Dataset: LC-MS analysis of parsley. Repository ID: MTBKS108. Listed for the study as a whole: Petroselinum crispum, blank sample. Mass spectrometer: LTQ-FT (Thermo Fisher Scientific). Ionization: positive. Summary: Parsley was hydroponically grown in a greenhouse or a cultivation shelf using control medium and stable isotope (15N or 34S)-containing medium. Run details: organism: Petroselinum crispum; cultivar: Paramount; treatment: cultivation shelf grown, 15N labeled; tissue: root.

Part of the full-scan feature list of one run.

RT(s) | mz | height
835 | 310.085 | 7.1e4
835 | 415.194 | 5.3e4
835 | 509.163 | 5.3e4
835 | 574.160 | 4.9e4
835 | 653.198 | 4.8e4
835 | 955.263 | 4.3e4
835 | 649.167 | 4.0e4
835 | 739.200 | 4.0e4
835 | 529.156 | 3.3e4
835 | 613.819 | 3.3e4
835 | 481.117 | 3.1e4
835 | 581.515 | 2.9e4
835 | 917.283 | 2.8e4
835 | 552.439 | 2.8e4
835 | 593.242 | 2.8e4
835 | 264.085 | 2.7e4
835 | 964.818 | 2.7e4
835 | 310.576 | 2.7e4
835 | 413.178 | 2.6e4
835 | 495.184 | 2.6e4
835 | 469.168 | 2.6e4
835 | 562.950 | 2.5e4
835 | 517.716 | 2.5e4
835 | 962.238 | 2.5e4
835 | 885.261 | 2.5e4
835 | 690.543 | 2.5e4
835 | 843.092 | 2.4e4
835 | 519.210 | 2.4e4
835 | 526.135 | 2.3e4
835 | 750.200 | 2.3e4
835 | 959.672 | 2.2e4
835 | 361.201 | 2.2e4
835 | 382.161 | 2.2e4
835 | 967.411 | 2.2e4
835 | 613.175 | 2.1e4
835 | 480.385 | 2.1e4
835 | 614.737 | 2.1e4
835 | 451.137 | 2.1e4
835 | 632.164 | 2.1e4
835 | 531.169 | 2.1e4
835 | 445.205 | 1.9e4
835 | 349.116 | 1.9e4
835 | 612.644 | 1.9e4
835 | 561.194 | 1.9e4
835 | 560.320 | 1.8e4
835 | 516.972 | 1.8e4
835 | 502.215 | 1.8e4
835 | 747.085 | 1.8e4
835 | 562.070 | 1.8e4
835 | 748.639 | 1.7e4
835 | 677.018 | 1.7e4
835 | 191.118 | 1.7e4
835 | 385.147 | 1.7e4
835 | 1124.104 | 1.6e4
835 | 736.577 | 1.6e4
835 | 675.746 | 1.6e4
835 | 1381.032 | 1.6e4
835 | 409.216 | 1.6e4
835 | 1120.603 | 1.6e4
835 | 427.194 | 1.6e4
835 | 247.071 | 1.6e4
835 | 673.219 | 1.6e4
835 | 387.163 | 1.6e4
835 | 512.159 | 1.5e4
835 | 567.112 | 1.5e4
835 | 380.998 | 1.5e4
835 | 479.117 | 1.4e4
835 | 610.565 | 1.4e4
835 | 518.462 | 1.4e4
835 | 1122.351 | 1.4e4
835 | 417.210 | 1.4e4
835 | 1127.625 | 1.4e4
835 | 301.162 | 1.4e4
835 | 441.956 | 1.4e4
835 | 332.134 | 1.3e4
835 | 603.177 | 1.3e4
835 | 789.188 | 1.3e4
835 | 839.160 | 1.3e4
837 | 513.156 | 9.4e4
837 | 502.138 | 7.1e4
837 | 339.092 | 5.7e4
837 | 441.163 | 3.6e4
837 | 769.261 | 3.4e4
837 | 649.926 | 2.3e4
837 | 391.137 | 2.2e4
837 | 427.093 | 1.7e4
837 | 321.082 | 1.7e4
837 | 357.152 | 1.5e4
837 | 467.080 | 1.5e4
837 | 673.196 | 1.5e4
837 | 694.202 | 1.4e4
837 | 723.218 | 1.4e4
837 | 687.163 | 1.3e4
839 | 259.120 | 9.8e4
839 | 403.158 | 8.6e4
839 | 402.161 | 5.1e4
839 | 489.231 | 3.5e4
839 | 633.162 | 3.0e4
839 | 807.217 | 2.4e4
839 | 453.163 | 1.3e4
841 | 533.197 | 3.1e4
841 | 765.205 | 2.1e4
841 | 253.064 | 1.4e4
843 | 231.149 | 3.8e4
843 | 361.043 | 1.6e4
843 | 183.086 | 1.5e4
845 | 409.110 | 2.2e4
847 | 323.110 | 4.5e4
847 | 388.181 | 1.5e4
847 | 595.179 | 1.4e4
849 | 613.137 | 1.4e4
852 | 347.082 | 3.0e4
854 | 237.061 | 4.0e4
854 | 601.069 | 3.5e4
854 | 242.990 | 3.4e4
854 | 183.086 | 1.4e4
856 | 565.173 | 3.9e4
858 | 564.176 | 3.0e4
864 | 201.003 | 3.0e4
864 | 355.082 | 2.6e4
866 | 597.037 | 4.7e4
866 | 491.186 | 3.8e4
868 | 596.030 | 2.2e4
868 | 531.064 | 2.1e4
871 | 723.194 | 3.0e4
873 | 243.149 | 1.4e4
878 | 230.990 | 2.3e4
878 | 383.077 | 1.4e4
880 | 382.082 | 2.6e4
880 | 931.183 | 1.6e4
882 | 589.068 | 9.6e4
882 | 455.048 | 3.1e4
882 | 751.133 | 2.0e4
882 | 557.119 | 1.4e4
885 | 343.082 | 4.3e4
885 | 210.061 | 4.2e4
885 | 573.106 | 1.6e4
887 | 615.124 | 2.6e4
891 | 409.019 | 8.5e4
891 | 211.058 | 4.5e4
896 | 423.017 | 7.5e4
896 | 599.056 | 4.7e4
896 | 402.087 | 1.4e4
898 | 210.061 | 7.0e4
898 | 193.034 | 3.3e4
900 | 193.034 | 6.5e4
900 | 407.030 | 1.5e4
903 | 437.972 | 8.0e4
903 | 211.058 | 5.2e4
903 | 385.061 | 2.1e4
903 | 407.043 | 2.0e4
905 | 323.074 | 2.4e4
916 | 210.061 | 4.8e4
923 | 230.990 | 5.8e4
930 | 588.061 | 2.1e4
947 | 491.186 | 1.7e4
1034 | 323.074 | 1.3e4
1036 | 636.063 | 1.4e4
1039 | 507.032 | 1.7e4
1058 | 339.141 | 1.6e4
1080 | 379.100 | 5.3e4
1083 | 358.170 | 7.8e4
1083 | 571.126 | 1.6e4
1085 | 375.105 | 2.0e4
1085 | 587.090 | 1.8e4
1088 | 359.167 | 3.8e4
1088 | 386.202 | 3.8e4
1093 | 523.202 | 2.6e4
1095 | 525.193 | 9.7e4
1095 | 698.306 | 1.7e4
1100 | 489.207 | 5.7e4
1105 | 719.235 | 2.1e4
1145 | 471.219 | 5.0e4
1190 | 473.235 | 1.4e4
1212 | 183.086 | 1.4e4
1212 | 324.207 | 1.3e4
1214 | 491.192 | 6.0e4
1214 | 607.207 | 4.9e4
1214 | 621.186 | 4.8e4
1214 | 310.085 | 4.0e4
1214 | 638.213 | 3.7e4
1214 | 537.157 | 3.2e4
1214 | 651.218 | 2.5e4
1214 | 355.082 | 2.5e4
1214 | 672.097 | 2.0e4
1214 | 336.051 | 1.7e4
1214 | 639.209 | 1.6e4
1216 | 210.060 | 1.9e4
1216 | 633.160 | 1.5e4
1218 | 437.972 | 8.3e4
1218 | 325.126 | 8.0e4
1218 | 323.073 | 7.7e4
1218 | 631.005 | 6.5e4
1218 | 438.980 | 5.4e4
1218 | 385.061 | 3.8e4
1218 | 211.058 | 2.0e4
1218 | 281.123 | 1.3e4
1218 | 423.016 | 1.3e4
1220 | 259.120 | 1.6e4
1222 | 193.034 | 5.1e4
